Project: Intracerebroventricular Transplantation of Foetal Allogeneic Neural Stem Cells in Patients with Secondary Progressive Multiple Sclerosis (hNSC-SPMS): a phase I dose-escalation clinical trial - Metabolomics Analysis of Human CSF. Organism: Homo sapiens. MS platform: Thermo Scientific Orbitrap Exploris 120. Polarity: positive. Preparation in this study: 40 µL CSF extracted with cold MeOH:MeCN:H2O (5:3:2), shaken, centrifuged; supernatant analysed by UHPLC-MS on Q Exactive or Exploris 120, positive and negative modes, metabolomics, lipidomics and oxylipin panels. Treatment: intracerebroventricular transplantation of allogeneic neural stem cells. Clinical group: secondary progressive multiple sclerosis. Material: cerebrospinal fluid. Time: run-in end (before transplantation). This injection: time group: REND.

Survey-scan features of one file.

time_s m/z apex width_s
91 142.9619 1.0e5 53
91 119.0294 7.3e4 1
91 97.9689 5.3e4 18
91 276.8967 8.6e4 26
92 100.0759 4.8e5 30
92 71.0290 5.7e4 9
92 234.1320 5.3e4 3
93 668.1775 7.2e4 65
93 171.9591 7.5e4 20
93 119.0294 7.2e4 2
93 86.0064 7.1e4 22
94 140.9618 7.8e4 34
94 702.2141 4.9e4 59
94 119.0294 6.0e4 1
95 167.9634 1.5e5 45
95 169.9603 8.9e4 43
95 331.9156 5.3e4 25
95 120.0890 6.2e4 60
96 151.9497 2.3e5 59
96 113.0295 4.8e4 5
96 521.1356 7.3e4 67
96 441.1886 7.3e4 26
97 112.5196 5.8e4 9
97 119.0295 7.6e4 4
99 112.5198 5.4e4 2
100 126.0551 1.2e5 75
100 119.0294 6.0e4 1
100 103.0392 2.0e5 53
100 101.0118 6.5e4 8
101 119.0294 6.1e4 2
101 362.2256 8.5e4 68
101 215.0162 8.8e4 5
101 156.0421 6.8e4 17
102 127.0755 5.9e4 16
102 98.0163 4.8e4 5
103 186.9562 8.0e5 38
103 204.9668 8.0e4 11
103 101.0599 6.5e4 3
103 157.0859 6.0e4 7
103 257.2111 5.2e4 65
103 194.1176 1.2e5 2
103 176.9719 3.9e5 41
103 275.8888 7.2e4 5
103 304.8915 6.7e4 33
103 184.9609 4.8e4 24
103 292.3757 8.6e4 8
104 299.2581 2.7e5 76
104 252.0727 2.1e5 1
104 247.1665 1.3e5 1
104 136.0619 9.4e4 73
104 143.0703 5.4e4 11
104 220.1180 1.3e5 2
105 149.9558 1.3e5 8
105 112.5188 5.5e4 4
105 251.2006 5.6e4 65
105 232.1544 6.3e5 2
105 173.0807 5.8e4 3
105 100.1123 5.1e4 11
106 149.9528 3.9e5 59
106 219.1068 3.0e5 1
106 173.1284 2.4e5 1
106 189.9798 5.6e4 5
106 217.1046 1.4e5 1
106 195.1227 8.2e4 1
106 300.2614 5.7e4 10
106 171.1014 4.8e4 2
106 298.0968 4.0e5 1
106 247.1289 2.3e5 1
106 136.1122 1.3e5 2
106 174.1125 7.8e4 2
106 229.1547 7.0e4 1
106 141.0911 5.3e4 36
106 123.9645 5.6e5 22
106 258.2177 2.3e5 1
106 157.0835 1.8e5 2
106 230.1864 1.0e5 1
106 259.0138 5.3e4 1
107 239.1489 4.1e5 1
107 261.1309 3.4e5 1
107 253.2162 1.9e5 82
107 146.1176 6.2e4 2
107 98.0162 5.5e4 3
107 112.5196 5.4e4 2
107 113.0711 4.8e4 65
107 159.0917 2.7e5 1
107 152.1070 2.3e5 1
107 146.0600 2.0e5 1
107 878.1037 1.0e5 1
107 199.1805 6.6e4 24
107 285.2061 4.8e4 8
107 261.1445 4.0e5 1
107 194.9750 1.9e5 17
107 151.0754 5.0e4 5
107 243.1955 4.8e4 60
107 195.1128 6.2e5 1
107 305.1572 3.4e5 1
107 283.1751 2.9e5 1
107 300.2019 2.7e5 1
107 244.1544 1.7e5 1
107 209.1648 1.1e5 2
107 272.2301 9.8e4 73
107 115.0755 7.2e4 4
107 116.5243 6.7e4 3
107 152.0706 6.0e4 9
107 147.0309 5.1e4 7
108 158.1176 4.1e5 1
108 295.1289 2.6e5 1
108 158.0964 1.7e5 2
108 197.1285 1.5e5 1
108 266.8835 6.3e4 6
108 344.2280 7.6e5 1
108 349.1834 4.5e5 1
108 327.2014 2.8e5 1
108 199.9879 2.4e5 43
108 303.8837 1.2e5 8
108 160.0967 9.1e4 3
108 303.9993 6.3e4 1
108 365.1935 6.1e4 14
108 145.0353 5.2e4 6
108 388.2542 7.2e5 1
108 183.0991 3.2e5 1
108 285.1000 2.0e5 1
108 150.1277 1.6e5 2
108 143.1067 1.4e5 2
109 393.2096 3.6e5 1
109 184.4854 6.8e4 4
109 135.1017 5.3e4 2
109 891.5792 7.9e5 1
109 432.2804 4.6e5 1
109 890.4482 3.1e5 2
109 163.0341 1.4e5 1
109 225.1096 1.1e5 2
109 289.1622 3.8e5 1
109 836.0443 3.1e5 1
109 890.5801 2.1e5 1
109 956.4769 2.0e5 1
109 890.7120 1.9e5 2
109 954.2643 1.8e5 2
109 153.1274 1.2e5 4
109 227.1252 1.1e5 2
110 132.0445 7.8e5 1
110 265.1184 4.8e5 1
110 164.1434 1.9e5 1
110 267.1802 1.1e5 1
110 829.6973 2.3e5 1
110 459.2567 2.3e5 2
110 829.9472 1.8e5 1
110 737.7320 1.6e5 1
110 948.0797 1.1e5 2
110 737.6203 2.5e5 1
110 829.8227 2.1e5 2
110 829.5720 1.7e5 1
110 253.1409 1.6e5 2
110 189.1485 1.3e5 1
110 239.1754 1.1e5 2
110 355.2327 6.0e5 1
110 163.0390 5.5e5 1
110 190.9793 4.5e5 39
110 215.1253 3.9e5 1
110 211.1304 3.5e5 1
110 171.1379 2.4e5 2
110 737.8431 1.5e5 2
110 756.5943 1.1e5 2
111 115.0755 1.4e5 1
111 170.1176 1.3e5 1
111 101.0600 9.8e4 1
111 363.2378 3.7e5 1
111 90.0071 2.6e5 9
111 255.1565 1.3e5 4
111 117.9597 1.3e5 16
111 283.1877 1.1e5 2
111 156.1019 8.0e4 2
111 757.2524 7.1e4 2
111 548.3644 8.2e5 1
111 213.1418 6.8e5 2
111 553.3199 6.2e5 1
111 347.2042 4.8e5 1
111 385.2198 3.8e5 1
111 269.1723 2.8e5 1
111 115.9642 2.7e5 18
111 185.0809 8.2e4 4
111 102.0341 3.3e5 11
111 192.9762 2.6e5 30
111 555.1765 1.5e5 16
111 325.2221 1.4e5 1
111 330.1629 1.4e5 84
111 702.2140 7.7e4 2
111 187.0965 7.0e4 6
112 386.2750 7.0e5 1
112 90.5070 4.2e5 21
112 169.0859 1.0e5 7
112 763.9780 1.0e5 2
112 966.3311 9.2e4 2
112 862.8520 9.1e4 4
112 295.1153 6.9e4 3
112 345.2273 2.3e5 1
112 257.1681 1.9e5 2
112 767.2030 1.5e5 2
112 859.6002 1.5e5 4
112 414.2764 9.1e4 1
112 457.3010 4.0e5 1
112 301.1159 3.4e5 1
112 94.5024 1.5e5 8
112 862.6019 1.3e5 4
112 255.1206 1.0e5 2
112 110.0602 8.7e4 1
112 209.1151 7.8e4 3
112 121.9580 7.3e4 5
112 486.1131 7.0e4 3
112 131.9299 6.9e4 6
112 147.0309 6.0e4 5
113 567.3356 8.4e5 1
113 606.4064 7.3e5 1
113 611.3616 6.4e5 1
113 88.5092 6.3e5 65
113 655.3881 4.5e5 1
113 321.1310 2.6e5 1
113 94.0452 2.6e5 11
113 103.5078 1.9e5 6
113 766.9798 1.7e5 3
113 690.2831 1.0e5 2
113 117.5302 8.1e4 8
113 187.1264 6.9e4 5
113 153.9934 6.8e4 11
113 327.2531 6.8e4 4
113 441.1887 6.1e4 3
113 862.4746 5.7e4 4
113 650.4328 4.6e5 1
113 380.7370 4.2e5 1
113 113.0169 2.5e5 10
113 93.5040 2.4e5 8
113 400.2724 2.3e5 1
113 273.0969 1.4e5 84
113 862.9784 1.2e5 4
113 112.9670 1.2e5 12
113 766.8686 1.1e5 3
113 184.4854 9.6e4 11
113 283.1152 7.7e4 2
113 158.0812 7.0e4 12
113 102.5094 3.3e5 8
113 111.5193 3.2e5 12
113 441.2462 3.1e5 1
113 194.1151 2.4e5 2
113 859.3497 1.7e5 2
113 764.2014 1.5e5 3
113 95.5018 1.2e5 5
113 172.0055 1.2e5 10
113 167.9985 1.1e5 14
113 594.1585 1.1e5 81
113 234.1319 8.5e4 6
113 341.1572 8.2e4 2
113 111.0393 6.7e4 2
113 303.0584 5.8e4 4
113 559.1317 3.2e5 16
113 111.9685 2.1e5 15
113 112.5197 1.6e5 4
113 766.7570 1.3e5 4
113 172.1332 1.3e5 3
113 764.0902 1.2e5 4
113 99.0098 1.2e5 7
113 265.1045 1.1e5 4
113 561.1282 9.0e4 15
113 241.1800 7.8e4 3
113 116.5243 7.4e4 5
113 90.0551 6.5e4 11
113 200.9958 6.2e4 4
113 582.2079 6.1e4 4
114 152.9949 2.2e5 12
114 90.0054 1.5e5 12
114 281.1722 1.1e5 2
114 188.0004 7.0e4 4
114 152.0706 5.5e4 3
114 488.3433 6.5e5 1
114 449.2723 4.9e5 1
114 444.3169 4.2e5 1
114 405.2461 3.6e5 1
114 471.3165 2.0e5 1
114 400.2906 1.6e5 1
114 383.2641 1.4e5 1
114 109.5243 1.2e5 13
114 119.0295 1.2e5 11
114 114.9672 1.2e5 10
114 217.1798 7.1e4 2
114 285.2424 5.7e4 14
114 151.0754 4.9e4 2
114 131.9744 8.3e5 10
114 532.3696 7.6e5 1
114 576.3958 7.0e5 1
114 537.3249 6.9e5 1
114 581.3513 6.4e5 1
114 493.2987 6.2e5 1
114 620.4220 6.1e5 1
114 625.3774 5.7e5 1
114 387.7447 4.9e5 1
114 664.4485 4.6e5 1
114 273.1673 4.6e5 1
114 98.0138 4.4e5 33
114 409.7579 4.2e5 1
114 669.4039 4.1e5 1
114 111.5220 4.0e5 12
114 453.7840 2.5e5 1
114 142.5096 2.4e5 1
114 365.7316 2.3e5 1
114 429.2933 2.3e5 1
114 713.4302 2.2e5 1
114 379.2314 2.1e5 1
114 376.7538 2.0e5 1
114 515.3430 2.0e5 1
114 559.3691 2.0e5 1
114 398.7668 1.7e5 1
114 451.3064 1.7e5 1
114 251.1854 1.4e5 1
114 84.0809 1.1e5 15
114 80.0495 9.8e4 3
114 279.2319 6.6e4 17
114 239.2369 6.2e4 7
114 235.2057 6.1e4 6
114 165.0910 5.2e4 2
114 109.5218 5.0e5 14
114 104.5072 1.4e5 5
114 153.1274 1.2e5 2
114 178.9907 9.7e4 18
114 199.1805 9.6e4 15
114 157.9885 8.0e4 7
114 862.3493 7.2e4 2
114 311.1467 6.0e4 3
115 89.0084 2.7e5 18
115 175.0341 2.1e5 1
115 137.1326 2.1e5 1
115 313.1621 1.9e5 1
115 520.1392 1.4e5 18
115 267.0427 1.1e5 3
115 137.9875 7.2e4 6
115 153.0911 6.3e4 8
115 441.2461 3.7e5 1
115 554.1762 3.2e5 16
115 629.1956 2.3e5 14
115 158.9861 1.2e5 12
115 556.1730 1.0e5 16
115 171.9848 1.0e5 9
115 115.0754 8.2e4 3
115 414.2699 8.1e4 1
115 213.1122 7.5e4 2
115 325.1622 7.4e4 1
115 631.1930 6.9e4 12
115 595.1561 6.6e4 4
115 174.0292 6.4e4 11
115 158.1539 6.1e4 5
115 329.1596 7.9e5 85
115 110.5188 2.7e5 12
115 269.1360 2.3e5 1
115 155.9915 1.0e5 15
115 283.1896 7.1e4 9
115 293.1360 6.2e4 6
116 171.0139 2.8e5 1
116 367.2092 2.3e5 2
116 153.9967 2.1e5 1
116 115.0157 1.7e5 7
116 406.2746 8.0e4 9
116 224.9884 7.7e4 10
116 243.1955 7.3e4 4
116 742.1957 7.0e4 5
116 337.1625 5.8e4 6
116 416.7657 4.4e5 1
116 394.7526 3.6e5 1
116 460.7920 3.5e5 1
116 153.0546 3.3e5 1
116 267.1565 2.8e5 2
116 353.1571 2.4e5 1
116 119.5230 1.5e5 9
116 225.0429 1.4e5 1
116 169.1223 1.2e5 4
116 127.1119 1.1e5 4
116 145.1223 9.2e4 2
116 227.1641 8.2e4 2
116 173.9817 7.2e4 7
116 345.2272 3.3e5 1
116 634.4377 3.3e5 1
116 639.3930 3.0e5 1
116 678.4637 2.9e5 1
116 595.3669 2.7e5 1
116 590.4114 2.6e5 1
116 683.4194 2.4e5 1
116 546.3852 2.2e5 1
116 722.4902 2.0e5 1
116 130.5218 1.7e5 14
116 727.4459 1.5e5 1
116 132.5313 1.4e5 9
116 362.2255 9.2e4 11
116 398.2748 8.7e4 1
116 521.1356 8.7e4 16
116 110.0602 7.5e4 5
116 223.0939 7.1e4 2
116 98.0162 7.1e4 5
116 201.1122 6.9e4 5
116 197.1172 6.9e4 5
116 151.1118 5.9e4 2
116 157.0859 5.0e4 1
116 90.9768 4.9e5 1
116 180.9898 4.1e5 2
